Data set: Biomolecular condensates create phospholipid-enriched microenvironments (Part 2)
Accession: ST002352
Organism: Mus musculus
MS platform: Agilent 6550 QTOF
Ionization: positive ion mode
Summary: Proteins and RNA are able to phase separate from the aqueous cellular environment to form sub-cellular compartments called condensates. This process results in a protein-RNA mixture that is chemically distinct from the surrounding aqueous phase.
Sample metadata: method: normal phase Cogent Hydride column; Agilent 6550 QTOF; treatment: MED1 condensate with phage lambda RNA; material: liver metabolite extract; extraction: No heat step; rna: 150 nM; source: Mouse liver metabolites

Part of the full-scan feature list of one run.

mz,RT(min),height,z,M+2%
213.2,0.13,8.7e3,-,-
371.3,0.13,4.3e3,-,-
525.5,0.13,9.5e2,-,-
250.2,0.13,8.6e2,-,-
554.5,0.13,6.8e2,-,-
173.1,0.15,1.2e3,-,-
261.2,0.15,6.4e2,-,-
302.2,0.17,2.0e3,-,-
430.3,0.17,1.3e3,-,-
185.2,0.18,7.8e3,-,-
199.2,0.18,5.5e3,-,-
139.1,0.18,3.3e3,-,-
251.2,0.18,2.0e3,-,-
225.2,0.18,1.5e3,-,-
385.3,0.18,1.3e3,-,-
694.1,0.18,8.7e2,-,-
453.4,0.18,7.7e2,-,-
151.1,0.22,1.1e3,-,-
274.2,0.22,7.2e2,-,-
158.2,0.23,4.3e3,-,-
456.4,0.23,1.7e3,-,-
197.2,0.23,1.1e3,-,-
360.3,0.23,1.0e3,-,-
127.1,0.23,9.0e2,-,-
199.2,0.25,6.7e3,-,-
157.1,0.25,2.7e3,-,-
111.1,0.25,2.7e3,-,-
399.4,0.25,1.3e3,-,-
396.4,0.25,1.1e3,-,-
538.5,0.25,1.0e3,-,-
373.3,0.25,8.6e2,-,-
407.4,0.25,8.5e2,-,-
472.4,0.25,8.0e2,-,-
394.4,0.25,7.9e2,-,-
391.3,0.27,3.3e3,-,-
155.1,0.27,2.9e3,-,-
325.3,0.27,2.8e3,-,-
143.1,0.27,2.6e3,-,-
163.1,0.27,1.8e3,-,-
409.4,0.27,1.8e3,-,-
315.3,0.27,1.6e3,-,-
409.4,0.27,1.4e3,-,-
416.4,0.27,1.2e3,-,-
359.3,0.27,1.1e3,-,-
152.1,0.27,1.0e3,-,-
206.2,0.27,1.0e3,-,-
192.1,0.27,9.9e2,-,-
331.3,0.27,9.8e2,-,-
430.4,0.27,8.6e2,-,-
472.4,0.27,8.3e2,-,-
418.3,0.27,7.6e2,-,-
570.5,0.27,7.5e2,-,-
364.3,0.27,7.3e2,-,-
507.5,0.27,7.3e2,-,-
449.4,0.27,7.1e2,-,-
594.6,0.27,6.9e2,-,-
432.3,0.27,6.6e2,-,-
486.4,0.28,9.5e2,-,-
424.4,0.28,7.7e2,-,-
435.4,0.28,7.2e2,-,-
291.2,0.30,6.3e2,-,-
121.1,0.32,1.3e3,-,-
301.3,0.32,1.3e3,-,-
238.1,0.32,7.4e2,-,-
334.3,0.32,6.3e2,-,-
391.3,0.33,2.8e3,-,-
326.3,0.33,1.2e3,-,-
485.4,0.33,1.1e3,-,-
496.5,0.33,1.1e3,-,-
523.5,0.33,8.6e2,-,-
495.5,0.33,6.8e2,-,-
185.2,0.35,7.3e3,-,-
216.2,0.35,2.7e3,-,-
358.3,0.35,2.6e3,1,-
337.3,0.35,1.7e3,-,-
125.1,0.35,1.6e3,-,-
169.2,0.35,8.5e2,-,-
341.3,0.35,7.0e2,-,-
528.4,0.35,7.0e2,-,-
298.3,0.37,2.0e3,-,-
200.2,0.37,1.4e3,-,-
135.1,0.37,1.2e3,-,-
307.3,0.37,1.2e3,-,-
401.3,0.37,1.1e3,-,-
470.5,0.37,1.0e3,-,-
566.5,0.37,1.0e3,-,-
393.4,0.37,9.8e2,-,-
178.1,0.37,9.5e2,-,-
292.2,0.37,9.4e2,-,-
438.4,0.37,8.4e2,-,-
401.3,0.37,7.9e2,-,-
315.3,0.37,7.7e2,-,-
294.2,0.37,7.6e2,-,-
338.3,0.37,7.1e2,-,-
377.3,0.37,6.6e2,-,-
343.3,0.38,1.6e3,-,-
402.3,0.38,1.2e3,-,-
119.1,0.40,1.0e3,-,-
554.5,0.40,1.0e3,-,-
784.5,0.40,8.6e2,-,-
157.1,0.42,2.6e3,-,-
111.1,0.42,1.8e3,-,-
223.2,0.42,1.3e3,-,-
354.3,0.42,1.2e3,-,-
351.3,0.42,1.2e3,-,-
152.1,0.42,8.5e2,-,-
268.2,0.42,6.3e2,-,-
158.2,0.43,3.8e3,-,-
136.1,0.43,1.1e3,-,-
240.2,0.43,9.6e2,-,-
206.2,0.43,9.1e2,-,-
172.1,0.43,8.4e2,-,-
424.4,0.43,7.8e2,-,-
540.5,0.43,7.5e2,-,-
554.5,0.43,6.5e2,-,-
123.1,0.45,1.9e3,-,-
399.4,0.45,1.2e3,-,-
482.5,0.45,9.1e2,-,-
469.4,0.45,8.8e2,-,-
338.3,0.45,8.6e2,-,-
226.2,0.45,8.4e2,-,-
276.2,0.45,7.3e2,-,-
320.2,0.45,6.0e2,-,-
542.5,0.45,6.0e2,-,-
192.1,0.47,1.3e3,-,-
441.4,0.47,1.3e3,-,-
99.1,0.47,1.1e3,-,-
183.2,0.47,1.1e3,-,-
335.3,0.47,9.8e2,-,-
389.3,0.47,8.5e2,-,-
507.5,0.47,8.2e2,-,-
537.5,0.47,7.3e2,-,-
458.4,0.47,7.3e2,-,-
479.5,0.47,7.3e2,-,-
390.3,0.47,6.4e2,-,-
257.2,0.48,2.3e3,-,-
270.2,0.48,2.1e3,-,-
496.5,0.48,1.7e3,1,-
423.4,0.48,1.1e3,-,-
382.4,0.48,9.8e2,-,-
437.4,0.48,9.7e2,-,-
444.4,0.48,9.6e2,-,-
274.2,0.48,9.5e2,-,-
410.4,0.48,8.3e2,-,-
405.3,0.48,6.0e2,-,-
459.4,0.48,5.6e2,-,-
365.3,0.50,1.4e3,-,-
360.3,0.50,1.4e3,-,-
305.2,0.50,8.5e2,-,-
307.3,0.52,1.1e3,-,-
431.3,0.52,8.9e2,-,-
149.1,0.52,8.5e2,-,-
198.2,0.52,8.4e2,-,-
139.1,0.53,3.1e3,-,-
417.3,0.53,7.3e2,-,-
371.3,0.58,3.0e4,-,-
363.3,0.60,3.0e4,-,-
118.1,0.60,3.0e4,-,-
353.3,0.60,2.9e4,-,-
302.0,0.60,2.5e4,-,-
195.1,0.60,2.2e4,-,-
147.0,0.60,2.0e4,-,-
419.3,0.60,1.9e4,-,-
400.3,0.60,1.8e4,-,-
316.2,0.60,1.4e4,-,-
224.1,0.60,1.2e4,-,-
983.1,0.60,1.2e4,-,-
377.1,0.61,2.5e4,-,-
342.3,0.61,2.4e4,-,-
414.4,0.61,2.2e4,-,-
406.0,0.61,1.7e4,-,-
147.1,0.61,1.7e4,-,-
127.1,0.61,1.6e4,-,-
187.1,0.61,1.5e4,-,-
435.1,0.61,1.4e4,-,-
323.2,0.61,1.3e4,-,-
444.4,0.61,1.2e4,-,-
349.0,0.61,1.2e4,-,-
325.1,0.61,1.2e4,-,-
413.3,0.61,1.2e4,-,-
950.2,0.61,1.1e4,-,-
700.0,0.61,1.1e4,-,-
217.1,0.61,1.1e4,-,-
159.1,0.61,9.8e3,-,-
351.3,0.61,9.8e3,-,-
101.1,0.61,8.0e3,-,-
265.2,0.61,7.6e3,-,-
272.2,0.63,2.0e4,-,-
167.1,0.63,2.0e4,-,-
385.3,0.63,2.0e4,-,-
384.0,0.63,1.8e4,-,-
562.9,0.63,1.6e4,-,-
109.1,0.63,1.6e4,-,-
279.2,0.63,1.2e4,-,-
342.2,0.63,1.2e4,-,-
155.1,0.63,1.2e4,-,-
139.1,0.63,1.1e4,-,-
181.1,0.65,2.6e4,-,-
339.3,0.65,2.1e4,-,-
273.1,0.65,1.8e4,-,-
298.3,0.65,1.7e4,-,-
399.3,0.65,1.7e4,-,-
298.2,0.65,1.4e4,-,-
623.2,0.65,1.2e4,-,-
283.2,0.65,1.2e4,-,-
323.2,0.65,1.1e4,-,-
203.1,0.65,8.9e3,-,-
382.3,0.65,8.4e3,-,-
370.4,0.65,8.3e3,-,-
365.3,0.65,7.9e3,-,-
388.3,0.66,2.4e4,-,-
386.3,0.66,2.4e4,-,-
295.2,0.66,1.7e4,-,-
426.4,0.66,1.5e4,-,-
400.1,0.66,1.2e4,-,-
467.4,0.66,9.9e3,-,-
440.4,0.66,9.5e3,-,-
353.3,0.68,3.1e4,-,-
300.2,0.68,2.9e4,-,-
265.2,0.68,1.6e4,-,-
174.1,0.68,1.5e4,-,-
331.1,0.68,9.7e3,-,-
221.1,0.68,8.6e3,-,-
332.2,0.70,2.6e4,-,-
367.3,0.70,2.6e4,-,-
109.1,0.70,2.1e4,-,-
281.2,0.70,1.7e4,-,-
567.0,0.70,1.7e4,-,-
90.1,0.70,1.2e4,-,-
235.2,0.70,9.7e3,-,-
583.2,0.70,9.4e3,-,-
393.1,0.70,8.5e3,-,-
157.1,0.70,8.4e3,-,-
279.2,0.71,1.7e4,-,-
238.1,0.71,1.1e4,-,-
186.1,0.71,1.1e4,-,-
114.1,0.71,8.9e3,-,-
199.2,0.73,3.2e4,-,-
86.1,0.73,2.7e4,-,-
269.2,0.73,1.3e4,-,-
153.1,0.73,1.0e4,-,-
135.1,0.73,9.2e3,-,-
399.3,0.73,8.8e3,-,-
286.2,0.75,2.9e4,-,-
302.2,0.75,2.6e4,-,-
255.2,0.75,1.7e4,-,-
173.1,0.75,1.5e4,-,-
286.2,0.75,1.4e4,-,-
256.2,0.75,1.4e4,-,-
245.2,0.75,1.3e4,-,-
580.1,0.75,1.3e4,-,-
697.3,0.75,1.3e4,-,-
151.1,0.75,1.2e4,-,-
347.3,0.75,8.2e3,-,-
350.3,0.75,7.8e3,-,-
240.2,0.75,7.7e3,-,-
418.1,0.76,2.6e4,-,-
167.1,0.76,2.5e4,-,-
125.1,0.76,2.5e4,-,-
200.1,0.76,2.1e4,-,-
399.3,0.76,1.8e4,-,-
216.1,0.76,1.5e4,-,-
187.1,0.76,1.3e4,-,-
168.1,0.76,1.2e4,-,-
344.3,0.76,9.0e3,-,-
412.3,0.76,7.9e3,-,-
300.3,0.78,3.1e4,-,-
328.3,0.78,3.1e4,-,-
371.1,0.78,2.7e4,-,-
647.1,0.78,1.7e4,-,-
243.1,0.78,1.5e4,-,-
228.2,0.78,1.5e4,-,-
279.2,0.78,1.4e4,-,-
328.2,0.78,1.3e4,-,-
125.1,0.78,1.2e4,-,-
169.1,0.78,1.2e4,-,-
348.2,0.78,1.1e4,-,-
454.4,0.78,9.2e3,-,-
145.1,0.80,2.9e4,-,-
388.3,0.80,2.5e4,-,-
930.2,0.80,1.3e4,-,-
189.1,0.80,1.1e4,-,-
214.2,0.80,1.0e4,-,-
114.1,0.80,1.0e4,-,-
226.2,0.80,9.5e3,-,-
254.1,0.80,7.8e3,-,-
132.1,0.81,3.0e4,-,-
332.2,0.81,2.8e4,1,-
270.2,0.81,2.3e4,-,-
156.1,0.81,2.3e4,-,-
251.2,0.81,2.2e4,-,-
281.2,0.81,1.9e4,-,-
185.2,0.81,1.7e4,-,-
137.1,0.81,1.7e4,-,-
412.4,0.81,1.4e4,-,-
334.2,0.81,1.1e4,-,-
101.1,0.81,8.6e3,-,-
235.2,0.81,8.5e3,-,-
281.2,0.83,1.9e4,-,-
155.1,0.83,1.5e4,-,-
444.3,0.83,1.2e4,-,-
186.1,0.83,9.7e3,-,-
358.3,0.85,3.1e4,-,-
181.1,0.85,3.0e4,-,-
402.3,0.85,2.5e4,-,-
414.4,0.85,1.7e4,-,-
652.0,0.85,1.5e4,-,-
234.1,0.85,1.4e4,-,-
426.4,0.85,1.3e4,-,-
467.4,0.85,1.2e4,-,-
360.3,0.86,3.2e4,-,-
411.4,0.86,1.9e4,-,-
221.1,0.86,1.0e4,-,-
481.5,0.86,9.6e3,-,-
331.2,0.86,9.4e3,-,-
335.0,0.88,3.2e4,-,-
674.3,0.90,2.8e4,1,-
302.2,0.90,2.6e4,-,-
247.1,0.90,2.2e4,-,-
343.2,0.90,1.8e4,-,-
689.2,0.90,1.2e4,-,-
350.3,0.90,1.1e4,-,-
336.3,0.90,1.0e4,-,-
181.1,0.91,3.3e4,-,-
325.2,0.91,2.9e4,-,-
399.3,0.91,2.0e4,-,-
632.2,0.91,1.6e4,-,-
270.2,0.91,1.6e4,-,-
279.2,0.91,1.5e4,-,-
311.2,0.91,1.4e4,-,-
408.4,0.91,1.2e4,-,-
365.3,0.91,1.0e4,-,-
226.2,0.91,8.7e3,-,-
352.2,0.91,8.0e3,-,-
416.2,0.93,3.1e4,-,-
395.3,0.93,1.8e4,-,-
357.3,0.93,1.7e4,-,-
155.1,0.93,1.7e4,-,-
380.3,0.93,1.3e4,-,-
348.2,0.93,1.2e4,-,-
365.3,0.93,1.2e4,-,-
331.2,0.93,1.2e4,-,-
454.4,0.93,1.1e4,-,-
351.3,0.93,1.1e4,-,-
221.1,0.93,9.9e3,-,-
347.2,0.93,9.7e3,-,-
523.5,0.93,9.2e3,-,-
460.3,0.93,8.5e3,-,-
386.3,0.94,3.0e4,-,-
468.4,0.94,2.6e4,1,-
256.2,0.94,1.9e4,-,-
411.3,0.94,1.9e4,-,-
139.1,0.94,1.8e4,-,-
137.1,0.94,1.8e4,-,-
428.4,0.94,1.7e4,-,-
267.2,0.94,1.5e4,-,-
139.1,0.94,1.4e4,-,-
349.2,0.94,1.3e4,-,-
318.2,0.94,1.3e4,-,-
290.2,0.94,1.2e4,-,-
326.2,0.94,1.1e4,-,-
903.4,0.94,1.0e4,-,-
470.4,0.94,9.9e3,-,-
114.1,0.94,9.0e3,-,-
135.1,0.94,8.9e3,-,-
359.3,0.94,8.8e3,-,-
240.2,0.94,7.6e3,-,-
167.1,0.96,2.9e4,-,-
512.4,0.96,2.7e4,-,-
414.4,0.96,2.2e4,-,-
582.3,0.96,2.1e4,-,-
518.3,0.96,2.0e4,-,-
412.4,0.96,1.8e4,-,-
526.4,0.96,1.8e4,-,-
377.2,0.96,1.8e4,-,-
413.4,0.96,1.7e4,-,-
540.4,0.96,1.6e4,-,-
427.4,0.96,1.6e4,-,-
237.2,0.96,1.5e4,-,-
386.3,0.96,1.3e4,-,-
362.3,0.96,1.3e4,-,-
376.3,0.96,1.3e4,-,-
275.2,0.96,1.2e4,-,-
481.5,0.96,1.1e4,-,-
331.3,0.96,1.1e4,-,-
157.1,0.96,8.2e3,-,-
393.4,0.96,7.7e3,-,-
398.4,0.96,7.5e3,-,-
556.4,0.98,1.7e4,-,-
153.1,0.98,1.7e4,-,-
284.3,0.98,1.7e4,-,-
570.5,0.98,1.5e4,-,-
361.2,0.98,1.3e4,-,-
584.5,0.98,1.2e4,-,-
207.1,0.98,1.2e4,-,-
379.2,0.98,1.1e4,-,-
418.3,0.98,9.8e3,-,-
224.1,0.98,8.7e3,-,-
279.2,0.99,1.6e4,-,-
297.2,1.01,2.1e4,-,-
